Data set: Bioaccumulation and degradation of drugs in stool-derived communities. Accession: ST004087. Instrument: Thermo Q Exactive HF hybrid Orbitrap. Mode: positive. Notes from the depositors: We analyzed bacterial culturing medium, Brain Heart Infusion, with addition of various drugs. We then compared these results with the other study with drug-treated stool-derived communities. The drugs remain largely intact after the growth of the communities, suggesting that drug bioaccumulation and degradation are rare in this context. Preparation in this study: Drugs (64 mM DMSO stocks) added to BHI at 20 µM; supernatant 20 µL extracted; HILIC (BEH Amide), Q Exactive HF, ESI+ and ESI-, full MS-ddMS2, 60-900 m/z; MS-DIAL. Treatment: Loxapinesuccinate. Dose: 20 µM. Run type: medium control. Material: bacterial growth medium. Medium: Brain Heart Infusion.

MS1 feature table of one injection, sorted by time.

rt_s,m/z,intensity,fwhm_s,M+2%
117,572.366,5.4e5,2,-
117,428.250,5.2e5,2,-
117,275.160,4.7e5,7,-
117,586.360,3.9e5,2,-
117,342.181,3.8e5,4,-
117,177.102,3.5e5,2,-
117,284.233,3.4e5,2,-
117,254.118,3.4e5,2,-
117,225.085,3.3e5,4,-
118,175.087,1.8e6,2,-
118,318.218,6.9e5,2,-
118,184.097,6.9e5,2,-
118,259.104,5.3e5,2,-
118,211.119,1.6e6,3,-
118,313.155,1.5e6,3,-
118,117.103,9.5e5,3,-
118,283.129,8.0e5,3,-
118,160.133,5.2e5,6,-
118,246.134,4.7e5,7,-
118,84.056,4.6e5,3,-
118,512.288,4.2e5,3,-
118,75.069,3.9e5,3,-
118,143.118,3.6e5,4,-
118,208.156,3.6e5,3,-
119,90.092,4.7e6,3,-
119,402.308,2.2e6,3,-
119,298.115,1.1e6,4,-
119,177.139,7.2e5,3,-
119,390.176,4.3e5,4,-
119,280.996,4.3e5,6,-
119,184.083,3.3e5,2,-
119,169.097,3.8e6,3,-
119,200.092,2.0e6,4,-
119,299.197,1.7e6,2,-
119,109.076,1.7e6,3,-
119,303.134,1.4e6,2,-
119,552.376,1.4e6,7,-
119,554.330,1.1e6,4,-
119,221.092,9.2e5,5,-
119,138.103,8.1e5,3,-
119,147.055,8.1e5,3,-
119,376.210,6.9e5,1,-
119,213.160,4.1e5,7,-
119,131.095,2.9e6,2,-
119,441.307,2.1e6,5,-
119,473.345,1.1e6,2,-
119,215.049,8.7e5,5,-
119,351.075,7.1e5,2,-
119,81.045,5.5e5,3,-
119,259.144,5.0e5,5,-
119,231.145,4.9e5,2,-
119,158.093,4.3e5,5,-
119,184.144,4.2e5,2,-
119,223.155,4.0e5,3,-
119,137.141,4.0e5,2,-
119,235.108,3.4e5,2,-
119,63.038,3.3e5,2,-
119,279.160,3.3e5,6,-
119,719.471,3.3e5,3,-
119,148.108,3.3e5,6,-
120,746.420,4.8e6,2,10
120,62.787,3.0e6,2,-
120,252.147,2.9e6,2,-
120,264.171,2.5e6,3,-
120,62.788,2.2e6,2,-
120,594.398,2.0e6,2,-
120,518.259,1.8e6,3,-
120,169.061,1.7e6,2,-
120,186.087,1.7e6,2,-
120,370.208,1.7e6,2,-
120,100.051,1.2e6,2,-
120,625.367,1.2e6,2,-
120,110.071,1.0e6,3,-
120,626.368,9.3e5,3,-
120,99.056,7.7e5,3,-
120,273.132,6.1e5,3,-
120,291.116,5.6e5,2,-
120,128.071,4.6e5,15,-
120,390.223,4.1e5,6,-
120,219.124,3.8e5,5,-
120,189.102,3.6e5,2,-
120,413.203,3.3e5,5,-
120,231.113,2.0e6,2,-
120,196.097,1.2e6,3,-
120,333.181,1.1e6,3,-
120,273.160,1.0e6,3,-
120,252.169,8.5e5,3,-
120,871.493,6.9e5,2,-
120,534.233,6.7e5,3,-
120,839.523,6.1e5,3,-
120,198.160,5.9e5,3,-
120,541.335,5.8e5,3,-
120,124.067,4.5e5,3,-
120,271.144,4.1e5,3,-
120,643.381,4.0e5,3,-
120,358.187,3.9e5,2,-
120,550.196,3.8e5,2,-
120,282.133,3.6e5,2,-
120,495.329,3.4e5,3,-
121,247.119,1.7e6,2,-
